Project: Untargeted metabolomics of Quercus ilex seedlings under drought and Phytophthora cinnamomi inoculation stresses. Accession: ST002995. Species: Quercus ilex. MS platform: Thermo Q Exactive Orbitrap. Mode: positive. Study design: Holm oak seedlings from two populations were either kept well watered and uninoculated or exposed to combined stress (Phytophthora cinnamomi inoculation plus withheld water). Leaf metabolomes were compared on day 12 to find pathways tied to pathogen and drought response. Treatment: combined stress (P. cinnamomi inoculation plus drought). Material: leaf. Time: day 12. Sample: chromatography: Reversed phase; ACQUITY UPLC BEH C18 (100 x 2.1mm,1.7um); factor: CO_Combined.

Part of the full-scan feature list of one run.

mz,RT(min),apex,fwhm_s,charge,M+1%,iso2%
405.3141,5.65,2.8e6,3,2,50,-
572.2902,5.65,2.1e6,3,1,30,-
109.1010,5.65,7.8e6,3,1,10,-
555.2638,5.65,5.1e6,3,1,29,6
191.1038,5.65,4.8e6,3,1,13,-
109.0646,5.65,3.5e6,4,-,-,-
416.3050,5.65,2.4e6,3,2,50,-
362.7696,5.65,1.5e6,3,2,39,-
613.2248,5.66,1.5e6,4,1,33,-
166.0318,5.66,1.4e6,3,-,-,-
471.1830,5.66,1.4e6,3,1,20,-
247.1300,5.67,1.0e7,3,1,13,-
209.0805,5.67,6.4e6,7,1,11,-
598.2484,5.67,4.6e6,2,1,29,-
241.0678,5.67,2.9e6,3,1,12,-
428.2118,5.67,2.5e6,3,-,-,-
270.2059,5.67,1.4e6,8,-,-,-
603.2036,5.68,8.9e6,2,1,33,8
419.1693,5.68,7.3e6,3,1,22,-
114.0911,5.68,2.2e6,3,-,-,-
288.2277,5.68,1.5e6,3,-,-,-
265.1066,5.68,4.1e6,3,1,15,-
205.0857,5.68,1.6e6,3,-,-,-
571.1987,5.69,9.8e6,3,1,29,-
364.1959,5.69,8.4e6,3,1,16,-
181.1219,5.69,5.7e6,3,1,11,-
139.1115,5.69,2.6e6,5,-,-,-
609.2297,5.69,2.4e6,3,1,33,-
185.1169,5.69,1.8e6,3,-,-,-
333.1327,5.69,1.8e6,3,1,18,108
303.1222,5.69,1.7e6,3,-,-,-
145.0856,5.69,1.7e6,3,-,-,-
311.1484,5.70,7.6e6,5,1,17,-
457.2035,5.70,7.2e6,4,1,21,-
469.1809,5.70,6.6e6,3,1,22,-
491.1626,5.70,6.0e6,3,1,24,7
123.1165,5.70,5.9e6,6,1,11,-
429.1726,5.70,4.0e6,3,1,19,-
327.1585,5.70,3.3e6,3,1,22,-
345.1690,5.70,2.1e6,3,1,25,45
